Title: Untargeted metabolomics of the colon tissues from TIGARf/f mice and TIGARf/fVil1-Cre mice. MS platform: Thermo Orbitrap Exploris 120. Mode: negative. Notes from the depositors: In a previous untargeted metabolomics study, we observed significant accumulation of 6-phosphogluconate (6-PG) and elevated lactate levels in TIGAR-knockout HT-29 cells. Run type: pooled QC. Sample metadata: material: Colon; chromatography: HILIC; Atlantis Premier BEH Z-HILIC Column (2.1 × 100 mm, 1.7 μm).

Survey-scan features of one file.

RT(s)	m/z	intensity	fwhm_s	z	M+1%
20	91.022	1.2e7	1	1	4
20	543.296	1.2e7	1	1	31
21	473.282	2.3e8	2	1	30
21	165.041	1.3e7	2	-	-
21	848.534	1.3e7	2	1	52
21	865.502	9.9e6	2	1	62
21	149.010	6.8e6	2	1	6
21	489.277	6.2e6	3	1	33
21	223.028	9.3e7	2	-	-
21	281.158	6.1e7	2	1	18
21	374.244	6.1e7	2	1	24
21	91.022	2.5e7	2	1	2
21	221.155	1.8e7	1	1	14
21	373.045	1.2e7	3	-	-
21	371.065	8.8e6	2	1	19
21	313.079	7.5e6	2	1	9
21	515.338	6.8e6	2	1	34
21	225.008	5.9e6	2	-	-
21	205.160	9.7e6	2	1	17
21	233.155	6.4e6	2	1	23
21	359.295	5.1e6	2	1	26
21	517.353	1.1e7	2	1	34
21	333.280	6.6e6	2	1	30
22	331.264	1.1e8	3	1	24
22	329.249	8.1e7	3	1	28
22	307.264	3.4e7	3	1	19
22	224.028	2.4e7	2	1	9
22	309.280	1.8e7	3	1	24
22	357.279	7.3e6	3	1	33
22	240.059	6.1e6	2	-	-
22	363.251	5.6e6	3	-	-
22	223.028	1.5e8	2	1	6
22	283.264	1.3e8	4	1	20
22	239.060	3.6e7	2	1	7
22	297.047	2.4e7	3	-	-
22	339.199	1.1e7	3	1	24
22	519.369	5.6e6	4	-	-
23	281.249	7.0e8	4	1	20
23	303.233	6.8e8	3	1	22
23	327.233	2.6e8	3	1	24
23	305.249	2.0e8	4	1	21
23	259.243	8.9e6	3	1	21
23	155.027	5.7e6	1	-	-
23	202.079	2.8e7	4	1	22
23	265.148	2.8e7	2	1	17
23	325.184	2.7e7	3	1	20
23	311.169	2.4e7	3	1	19
23	203.087	1.5e7	2	-	-
23	267.233	9.4e6	3	1	21
23	269.249	7.1e6	3	-	-
23	297.113	1.7e7	2	1	21
23	201.071	6.3e6	3	-	-
23	279.233	6.7e8	4	1	20
23	255.233	5.2e8	4	1	17
23	277.217	5.2e7	3	1	17
23	301.217	2.0e7	3	1	28
23	309.207	1.7e7	2	1	19
23	245.191	6.6e6	2	-	-
24	253.217	1.7e8	3	1	18
24	307.191	1.7e8	2	1	19
24	289.181	4.5e7	2	-	-
24	297.153	1.3e7	3	1	21
24	241.087	6.5e6	2	-	-
24	291.036	5.6e6	1	-	-
24	410.237	5.2e6	4	-	-
24	165.041	3.0e7	1	1	5
24	149.010	1.4e7	2	-	-
24	241.039	6.2e6	2	-	-
24	299.026	1.8e7	2	-	-
24	241.217	1.3e7	3	1	19
24	227.202	4.9e7	3	1	17
24	305.176	1.2e7	2	1	22
24	290.184	9.1e6	2	-	-
24	199.170	7.6e6	1	-	-
25	225.186	1.1e7	2	1	15
25	319.228	2.7e7	3	1	19
25	171.139	1.8e7	2	-	-
25	299.259	1.5e7	3	1	23
25	223.170	1.0e7	2	1	24
25	321.244	7.7e6	4	-	-
25	275.005	6.0e6	2	-	-
25	213.186	5.8e6	2	-	-
25	195.139	5.6e6	1	-	-
25	297.244	3.3e7	3	1	20
25	295.228	2.7e7	3	1	24
25	285.244	8.6e6	3	1	23
25	203.087	7.7e6	1	-	-
26	199.170	2.4e7	2	1	13
26	377.069	5.1e7	2	1	18
26	269.212	3.3e7	3	1	16
26	453.301	2.4e7	3	1	35
26	185.155	1.1e7	1	1	13
26	293.212	6.4e6	3	-	-
26	271.228	3.7e7	3	1	17
26	281.212	6.3e6	2	1	20
26	279.197	2.5e7	2	1	18
26	249.153	5.3e6	2	1	15
27	375.290	3.2e7	3	1	28
27	267.197	5.2e6	2	1	22
27	455.316	8.8e7	3	1	33
27	171.139	2.3e7	2	1	12
27	323.186	5.9e6	3	1	20
27	291.000	5.6e6	1	-	-
27	469.296	5.5e6	3	1	38
27	241.073	2.1e7	2	1	12
27	313.238	1.3e7	3	1	19
27	118.993	1.2e7	1	-	-
27	328.213	9.2e6	2	1	18
27	214.145	6.8e6	2	1	12
28	321.044	1.1e8	1	1	16
28	293.176	1.6e7	2	1	17
28	337.039	1.2e7	2	1	19
28	305.176	9.0e6	2	1	19
28	329.106	5.4e6	2	1	16
28	457.332	3.9e7	2	1	28
28	236.105	6.5e6	2	1	16
28	157.123	7.9e7	1	1	9
28	265.145	2.2e7	1	1	19
28	225.008	1.5e7	1	-	-
28	414.213	1.0e7	2	1	20
28	239.165	9.4e6	2	1	18
28	241.181	8.2e6	3	1	17
28	243.197	6.6e6	2	1	13
28	315.254	6.4e6	3	1	19
28	333.207	3.7e7	2	1	21
28	153.019	1.6e7	1	-	-
28	311.223	1.3e7	3	1	21
28	285.207	8.7e6	2	1	18
29	582.378	4.7e7	4	1	32
29	389.269	4.7e7	2	1	25
29	351.217	3.3e7	2	1	24
29	580.362	2.7e7	4	1	34
29	471.311	2.2e7	2	1	31
29	528.273	1.6e7	2	1	27
29	537.331	1.6e7	3	1	31
29	509.288	1.5e7	2	1	25
29	473.327	1.3e7	2	1	33
29	143.108	1.2e7	1	-	-
29	555.273	1.1e7	2	1	28
29	507.273	1.1e7	2	1	26
29	531.273	8.6e6	2	1	28
29	213.150	8.2e6	2	1	15
29	167.020	7.8e6	1	-	-
29	149.010	5.9e6	1	-	-
29	508.341	5.4e6	2	1	23
29	554.346	2.2e8	4	1	30
29	886.618	3.5e7	1	1	54
29	483.273	3.4e7	2	1	25
29	329.233	2.8e7	2	1	19
29	578.346	2.0e7	3	1	34
29	353.233	1.6e7	2	1	22
29	315.197	1.3e7	1	1	21
29	209.155	1.1e7	1	1	16
29	327.218	1.0e7	4	1	23
29	253.145	7.1e6	1	-	-
29	914.649	6.8e6	1	1	51
29	552.331	6.6e6	2	1	31
29	464.314	6.4e6	2	1	35
29	391.285	5.2e8	2	1	27
29	478.294	4.7e7	2	1	22
29	480.309	4.5e7	2	1	23
29	452.278	4.5e7	2	1	25
29	436.283	3.2e7	2	1	21
29	331.249	3.1e7	2	1	19
29	783.578	2.6e7	1	1	53
29	500.278	2.4e7	2	1	29
29	462.299	2.1e7	2	1	26
29	524.299	1.6e7	2	1	24
29	242.176	1.5e7	1	-	-
29	476.278	1.3e7	2	1	26
29	221.082	1.3e7	1	-	-
29	285.126	1.0e7	1	1	14
29	369.228	8.8e6	2	1	20
29	524.279	8.3e6	2	1	30
29	405.264	7.4e6	2	1	24
29	599.320	6.8e6	2	1	27
29	203.087	6.7e6	2	-	-
29	450.262	5.3e6	2	1	31
30	619.289	8.3e6	2	1	35
30	359.189	5.3e6	1	1	19
30	188.039	2.1e7	3	1	9
31	172.991	3.9e7	2	1	6
33	188.039	7.3e6	2	-	-
33	112.986	7.5e6	3	-	-
34	188.986	1.7e8	2	1	7
34	109.030	1.1e7	2	1	7
38	407.280	1.3e7	47	-	-
39	247.028	7.0e6	4	1	10
43	111.020	1.9e7	1	-	-
45	111.020	5.5e7	1	1	0
46	111.020	6.9e7	1	1	5
47	111.020	7.1e7	4	-	-
47	188.002	1.3e7	2	1	6
48	149.061	1.8e7	9	1	10
50	111.020	3.4e7	1	-	-
52	111.020	3.0e7	2	-	-
55	149.061	1.2e7	5	-	-
59	183.066	4.2e7	8	1	10
60	261.007	6.2e6	4	1	10
60	212.002	5.4e6	3	1	10
